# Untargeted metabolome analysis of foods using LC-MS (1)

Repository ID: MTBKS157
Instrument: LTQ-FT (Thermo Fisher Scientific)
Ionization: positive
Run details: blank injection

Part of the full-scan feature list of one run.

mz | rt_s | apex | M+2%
280.248 | 6205 | 4.2e3 | -
686.427 | 6205 | 3.0e3 | -
249.206 | 6205 | 2.9e3 | -
1381.039 | 6206 | 4.7e3 | -
1104.841 | 6206 | 3.2e3 | -
394.608 | 6206 | 3.1e3 | -
642.401 | 6206 | 2.7e3 | -
922.570 | 6208 | 2.5e3 | -
1110.410 | 6210 | 2.6e3 | -
673.415 | 6212 | 2.3e3 | -
394.598 | 6214 | 5.6e3 | -
460.364 | 6214 | 4.5e3 | -
920.712 | 6214 | 3.8e3 | -
834.517 | 6214 | 3.7e3 | -
502.211 | 6214 | 3.4e3 | -
424.254 | 6214 | 3.4e3 | -
613.835 | 6215 | 4.2e3 | -
690.567 | 6215 | 3.3e3 | -
460.372 | 6215 | 2.7e3 | -
552.453 | 6215 | 2.4e3 | -
394.579 | 6219 | 4.2e3 | -
406.244 | 6219 | 2.9e3 | -
198.185 | 6219 | 2.7e3 | -
424.960 | 6225 | 5.1e3 | -
460.375 | 6225 | 3.8e3 | -
1162.345 | 6225 | 3.6e3 | -
612.182 | 6225 | 3.1e3 | -
700.428 | 6225 | 3.0e3 | -
410.239 | 6225 | 2.4e3 | -
818.507 | 6227 | 2.9e3 | -
540.302 | 6227 | 2.6e3 | -
249.206 | 6229 | 3.3e3 | -
360.275 | 6229 | 2.9e3 | -
280.248 | 6231 | 4.1e3 | -
271.188 | 6231 | 2.9e3 | -
616.355 | 6231 | 2.6e3 | -
436.273 | 6232 | 3.3e3 | -
744.585 | 6232 | 3.0e3 | -
502.193 | 6232 | 3.0e3 | -
702.437 | 6232 | 2.9e3 | -
612.506 | 6234 | 5.6e3 | -
564.882 | 6234 | 3.5e3 | -
802.627 | 6234 | 3.0e3 | -
424.940 | 6236 | 5.8e3 | -
394.590 | 6236 | 5.5e3 | -
460.352 | 6236 | 3.7e3 | -
502.201 | 6236 | 3.6e3 | -
368.282 | 6236 | 2.5e3 | -
878.543 | 6238 | 3.2e3 | -
867.265 | 6238 | 3.0e3 | -
708.476 | 6238 | 2.6e3 | -
596.329 | 6238 | 2.3e3 | -
392.264 | 6240 | 4.5e3 | -
789.142 | 6240 | 4.5e3 | -
994.382 | 6240 | 3.0e3 | -
542.318 | 6240 | 2.5e3 | -
552.410 | 6242 | 5.7e3 | -
1161.347 | 6242 | 3.9e3 | -
198.185 | 6242 | 3.7e3 | -
1104.790 | 6242 | 3.6e3 | -
920.667 | 6242 | 3.4e3 | -
249.206 | 6242 | 3.1e3 | -
440.304 | 6243 | 3.6e3 | -
422.294 | 6245 | 5.0e3 | -
280.248 | 6245 | 3.7e3 | -
1236.367 | 6245 | 3.1e3 | -
1163.345 | 6247 | 3.0e3 | -
690.537 | 6251 | 3.8e3 | -
424.254 | 6251 | 2.8e3 | -
468.263 | 6251 | 2.5e3 | -
853.251 | 6251 | 2.4e3 | -
716.554 | 6253 | 3.5e3 | -
1104.815 | 6253 | 3.2e3 | -
378.285 | 6253 | 2.8e3 | -
266.233 | 6253 | 2.5e3 | -
672.526 | 6255 | 3.8e3 | -
554.318 | 6255 | 2.4e3 | -
484.276 | 6255 | 2.3e3 | -
776.474 | 6257 | 3.5e3 | -
1383.405 | 6257 | 2.5e3 | -
758.600 | 6259 | 3.9e3 | -
852.250 | 6261 | 4.3e3 | -
394.567 | 6261 | 2.4e3 | -
672.411 | 6263 | 4.2e3 | -
552.397 | 6265 | 5.2e3 | -
628.500 | 6265 | 4.1e3 | -
424.923 | 6265 | 3.9e3 | -
394.573 | 6265 | 3.8e3 | -
460.333 | 6265 | 3.3e3 | -
752.554 | 6265 | 2.7e3 | -
572.329 | 6265 | 2.3e3 | -
393.207 | 6267 | 3.2e3 | -
424.255 | 6269 | 3.4e3 | -
502.184 | 6269 | 2.9e3 | -
744.584 | 6269 | 2.4e3 | -
598.490 | 6271 | 3.5e3 | -
598.344 | 6273 | 2.3e3 | -
394.597 | 6273 | 2.3e3 | -
584.474 | 6274 | 5.7e3 | -
686.542 | 6274 | 2.6e3 | -
1296.368 | 6274 | 2.4e3 | -
821.505 | 6276 | 4.0e3 | -
297.290 | 6276 | 3.6e3 | -
568.479 | 6276 | 3.6e3 | -
424.947 | 6278 | 5.0e3 | -
1381.006 | 6278 | 4.6e3 | -
460.357 | 6278 | 4.2e3 | -
730.453 | 6278 | 3.4e3 | -
502.205 | 6278 | 3.4e3 | -
1235.367 | 6278 | 2.9e3 | -
542.318 | 6278 | 2.8e3 | -
656.401 | 6278 | 2.4e3 | -
368.287 | 6278 | 2.3e3 | -
714.575 | 6280 | 3.5e3 | -
540.448 | 6282 | 3.9e3 | -
410.275 | 6282 | 2.9e3 | -
774.480 | 6282 | 2.5e3 | -
510.437 | 6283 | 3.1e3 | -
746.464 | 6283 | 2.8e3 | -
198.185 | 6283 | 2.8e3 | -
1076.308 | 6283 | 2.7e3 | -
496.421 | 6283 | 2.3e3 | -
1014.306 | 6283 | 2.3e3 | -
480.281 | 6283 | 2.3e3 | -
394.577 | 6285 | 5.0e3 | -
424.928 | 6285 | 4.8e3 | -
564.882 | 6285 | 2.8e3 | -
1297.368 | 6285 | 2.6e3 | -
472.294 | 6285 | 2.5e3 | -
612.375 | 6285 | 2.4e3 | -
780.318 | 6287 | 3.8e3 | -
874.372 | 6287 | 2.8e3 | -
690.481 | 6287 | 2.7e3 | -
394.571 | 6287 | 2.7e3 | -
833.346 | 6287 | 2.7e3 | -
424.921 | 6287 | 2.3e3 | -
672.412 | 6289 | 3.6e3 | -
656.531 | 6291 | 3.5e3 | -
466.411 | 6293 | 3.1e3 | -
1295.372 | 6293 | 2.8e3 | -
1110.470 | 6295 | 2.5e3 | -
776.475 | 6296 | 4.2e3 | -
761.469 | 6296 | 3.3e3 | -
440.268 | 6296 | 3.3e3 | -
644.207 | 6296 | 2.8e3 | -
422.384 | 6296 | 2.6e3 | -
448.258 | 6305 | 5.5e3 | -
745.536 | 6305 | 4.8e3 | -
481.347 | 6307 | 6.0e3 | -
559.448 | 6307 | 5.9e3 | -
516.229 | 6307 | 5.8e3 | -
560.173 | 6307 | 5.7e3 | -
516.847 | 6307 | 5.4e3 | -
163.845 | 6307 | 3.9e3 | -
327.686 | 6307 | 3.7e3 | -
675.774 | 6307 | 3.4e3 | -
587.687 | 6309 | 5.8e3 | -
565.605 | 6309 | 5.4e3 | -
521.468 | 6309 | 4.8e3 | -
450.222 | 6309 | 4.5e3 | -
517.218 | 6309 | 4.5e3 | -
611.602 | 6309 | 4.3e3 | -
480.811 | 6309 | 4.2e3 | -
676.595 | 6309 | 3.8e3 | -
207.017 | 6309 | 3.7e3 | -
368.839 | 6309 | 2.7e3 | -
837.206 | 6310 | 5.0e3 | -
570.712 | 6310 | 4.3e3 | -
564.127 | 6310 | 4.0e3 | -
424.952 | 6312 | 5.0e3 | -
186.955 | 6312 | 4.0e3 | -
258.886 | 6313 | 5.5e3 | -
739.490 | 6313 | 4.0e3 | -
200.972 | 6313 | 3.5e3 | -
522.842 | 6315 | 5.5e3 | -
532.756 | 6315 | 3.8e3 | -
727.580 | 6315 | 3.7e3 | -
353.833 | 6315 | 2.5e3 | -
368.274 | 6317 | 5.4e3 | -
548.767 | 6317 | 4.2e3 | -
624.668 | 6317 | 3.8e3 | -
479.709 | 6317 | 3.7e3 | -
280.867 | 6317 | 2.9e3 | -
753.504 | 6317 | 2.8e3 | -
610.653 | 6319 | 5.4e3 | -
596.636 | 6319 | 4.9e3 | -
197.000 | 6319 | 2.3e3 | -
493.725 | 6320 | 5.3e3 | -
499.826 | 6320 | 2.8e3 | -
584.728 | 6320 | 2.5e3 | -
485.811 | 6322 | 4.4e3 | -
262.857 | 6322 | 2.5e3 | -
324.207 | 6324 | 5.5e3 | -
552.436 | 6324 | 4.5e3 | -
276.872 | 6324 | 3.6e3 | -
294.883 | 6324 | 3.4e3 | -
424.949 | 6324 | 2.7e3 | -
443.749 | 6324 | 2.3e3 | -
481.816 | 6326 | 6.0e3 | -
495.832 | 6326 | 2.3e3 | -
613.775 | 6335 | 5.6e3 | -
394.574 | 6335 | 3.4e3 | -
507.741 | 6335 | 3.3e3 | -
460.336 | 6335 | 2.4e3 | -
471.795 | 6337 | 2.3e3 | -
789.150 | 6347 | 2.7e3 | -
552.409 | 6347 | 2.3e3 | -
690.486 | 6368 | 2.8e3 | -
